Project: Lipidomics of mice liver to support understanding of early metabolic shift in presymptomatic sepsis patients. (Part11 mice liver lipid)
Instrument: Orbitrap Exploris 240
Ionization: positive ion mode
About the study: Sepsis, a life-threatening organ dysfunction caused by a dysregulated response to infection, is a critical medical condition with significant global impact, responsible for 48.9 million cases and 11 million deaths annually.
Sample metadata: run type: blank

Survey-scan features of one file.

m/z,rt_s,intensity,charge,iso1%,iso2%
719.540,345,7.6e4,-,-,-
765.224,345,7.0e4,-,-,-
733.547,347,8.2e4,-,-,-
952.707,347,6.0e4,1,90,-
241.204,347,4.7e4,-,-,-
719.038,348,6.1e4,-,-,-
772.563,348,5.9e4,-,-,-
782.572,348,4.8e4,-,-,-
750.549,349,7.1e4,-,-,-
757.718,349,6.1e4,-,-,-
626.216,351,5.3e4,-,-,-
733.800,353,9.0e4,-,-,-
973.058,353,7.0e4,-,-,-
774.898,353,4.7e4,-,-,-
748.557,355,6.2e4,-,-,-
775.065,355,5.7e4,-,-,-
740.876,355,5.6e4,-,-,-
789.576,357,4.9e4,-,-,-
750.716,358,5.5e4,-,-,-
726.367,359,6.5e4,-,-,-
726.200,359,5.3e4,-,-,-
734.302,359,4.8e4,-,-,-
972.055,361,5.4e4,3,154,-
726.532,361,5.0e4,-,-,-
734.051,361,7.3e4,-,-,-
760.223,363,8.5e4,-,-,-
847.607,364,5.4e4,-,-,-
775.564,364,4.8e4,-,-,-
784.739,365,5.4e4,-,-,-
750.382,365,5.0e4,-,-,-
991.736,366,7.5e4,-,-,-
726.031,367,4.8e4,-,-,-
879.284,367,1.9e5,1,81,-
748.565,367,9.1e4,-,-,-
791.910,367,5.2e4,-,-,-
687.508,367,4.9e4,-,-,-
743.044,367,4.6e4,3,93,-
777.233,368,1.0e5,-,-,-
748.311,368,9.4e4,-,-,-
735.873,368,7.4e4,-,-,-
992.405,368,5.7e4,3,141,-
991.402,368,5.1e4,-,-,-
878.283,369,2.0e5,-,-,-
992.070,369,7.1e4,-,-,-
906.313,369,7.0e4,1,80,66
767.560,369,6.7e4,-,-,-
767.393,369,5.0e4,3,139,-
701.858,369,4.9e4,-,-,-
748.059,369,5.9e4,-,-,-
743.211,369,5.7e4,3,86,-
794.245,369,5.3e4,-,-,-
892.299,369,4.9e4,1,63,62
784.572,370,7.0e4,-,-,-
711.690,370,5.0e4,-,-,-
636.479,370,4.8e4,-,-,-
760.055,370,4.8e4,-,-,-
736.207,371,4.8e4,-,-,-
777.402,375,5.9e4,-,-,-
709.521,375,5.1e4,-,-,-
798.263,375,4.9e4,-,-,-
794.580,375,4.7e4,-,-,-
760.552,375,7.8e4,-,-,-
752.885,375,5.9e4,3,89,-
933.694,375,4.7e4,-,-,-
760.391,376,5.1e4,-,-,-
728.535,377,4.9e4,3,66,-
755.556,379,7.8e4,1,57,-
286.926,379,7.4e4,-,-,-
721.534,379,5.7e4,-,-,-
769.896,379,4.8e4,3,130,-
762.821,380,7.6e4,-,-,-
769.729,380,5.2e4,3,100,-
778.916,380,4.9e4,-,-,-
714.214,381,6.8e4,1,72,54
801.750,382,6.6e4,-,-,-
745.547,382,6.2e4,3,79,-
794.413,382,5.8e4,-,-,-
786.908,382,5.7e4,-,-,-
763.071,383,8.0e4,-,-,-
763.323,383,5.2e4,-,-,-
1011.083,384,6.4e4,-,-,-
762.563,385,6.6e4,-,-,-
1011.418,386,6.4e4,-,-,-
691.506,386,5.0e4,-,-,-
787.074,387,5.2e4,-,-,-
794.078,387,4.9e4,-,-,-
1030.431,387,6.3e4,-,-,-
804.086,389,5.5e4,-,-,-
786.740,390,5.1e4,2,91,-
777.581,390,9.6e4,-,-,-
731.537,392,7.0e4,-,-,-
777.332,393,6.4e4,-,-,-
706.519,393,4.6e4,-,-,-
570.548,393,1.8e5,1,36,-
764.542,393,1.1e5,1,52,-
742.562,394,1.1e5,1,39,-
779.241,394,5.0e4,2,109,-
780.509,395,5.5e4,-,-,-
779.403,396,5.9e4,2,87,-
779.569,396,5.3e4,3,96,-
738.376,396,4.7e4,-,-,-
755.387,397,5.3e4,-,-,-
772.232,397,4.8e4,-,-,-
681.846,397,4.7e4,-,-,-
721.534,397,4.6e4,-,-,-
1030.766,399,7.1e4,-,-,-
796.581,399,6.1e4,-,-,-
755.220,399,5.8e4,-,-,-
777.833,401,5.4e4,-,-,-
813.592,401,4.8e4,-,-,-
777.075,401,5.6e4,-,-,-
796.748,401,5.2e4,-,-,-
789.243,402,6.1e4,-,-,-
782.239,402,4.8e4,-,-,-
813.759,404,5.4e4,-,-,-
789.412,405,6.5e4,-,-,-
791.842,405,6.6e4,-,-,-
1049.779,405,5.9e4,-,-,-
789.577,406,6.0e4,-,-,-
978.761,407,5.3e4,1,63,-
747.883,408,4.7e4,3,89,-
792.344,410,6.2e4,-,-,-
1050.112,410,5.6e4,-,-,-
772.065,410,5.0e4,-,-,-
782.078,411,6.8e4,2,84,-
806.255,413,7.5e4,-,-,-
764.894,413,5.3e4,3,86,-
740.552,415,4.6e4,-,-,-
799.418,416,5.9e4,-,-,-
823.266,417,5.3e4,-,-,-
875.652,418,4.8e4,-,-,-
792.092,418,6.7e4,-,-,-
798.918,418,5.6e4,-,-,-
816.094,418,5.2e4,-,-,-
757.890,419,6.2e4,-,-,-
737.641,420,9.0e4,-,-,-
764.894,420,5.3e4,-,-,-
806.098,420,5.3e4,-,-,-
760.628,420,8.9e4,1,54,-
781.906,422,5.2e4,-,-,-
799.084,422,5.0e4,-,-,-
823.602,422,4.7e4,-,-,-
774.734,422,6.5e4,-,-,-
757.556,422,5.1e4,-,-,-
687.507,422,4.9e4,-,-,-
765.061,424,4.6e4,-,-,-
836.958,424,5.6e4,-,-,-
767.563,424,5.5e4,-,-,-
662.233,426,8.6e4,-,-,-
791.587,426,7.1e4,-,-,-
806.602,426,7.0e4,-,-,-
760.226,426,6.8e4,-,-,-
716.811,426,5.2e4,-,-,-
775.068,427,6.4e4,-,-,-
757.389,427,5.3e4,3,102,-
1069.125,428,5.4e4,-,-,-
815.928,428,5.1e4,3,85,-
806.353,428,7.5e4,-,-,-
744.261,429,1.7e5,1,71,59
774.564,430,7.4e4,-,-,-
717.213,430,6.0e4,1,48,-
760.202,431,6.5e4,1,76,59
767.397,433,4.8e4,-,-,-
520.486,434,5.5e4,-,-,-
681.845,434,4.8e4,-,-,-
781.905,434,5.4e4,-,-,-
1069.460,434,5.1e4,-,-,-
825.602,435,5.4e4,-,-,-
825.601,442,6.3e4,-,-,-
759.898,442,6.3e4,-,-,-
821.363,442,4.8e4,-,-,-
808.590,444,4.9e4,-,-,-
821.115,444,6.3e4,-,-,-
820.863,445,6.4e4,-,-,-
1088.473,445,5.0e4,3,115,-
801.421,446,4.9e4,-,-,-
776.903,447,5.1e4,-,-,-
784.575,448,5.6e4,-,-,-
811.099,450,7.3e4,-,-,-
718.528,454,5.1e4,-,-,-
769.733,456,5.1e4,-,-,-
733.545,457,5.4e4,-,-,-
818.594,457,5.1e4,-,-,-
793.914,458,5.5e4,-,-,-
769.565,458,4.8e4,-,-,-
758.569,459,6.8e4,-,-,-
778.916,459,5.0e4,-,-,-
735.539,460,5.6e4,-,-,-
835.621,462,6.4e4,-,-,-
835.373,463,4.9e4,-,-,-
803.588,467,6.1e4,-,-,-
712.381,467,5.1e4,-,-,-
640.587,471,5.7e4,1,51,-
786.575,472,5.2e4,-,-,-
762.560,474,6.0e4,-,-,-
850.135,474,6.7e4,-,-,-
491.309,474,5.9e4,-,-,-
778.915,476,5.2e4,3,109,-
691.508,477,5.0e4,-,-,-
740.554,480,4.8e4,-,-,-
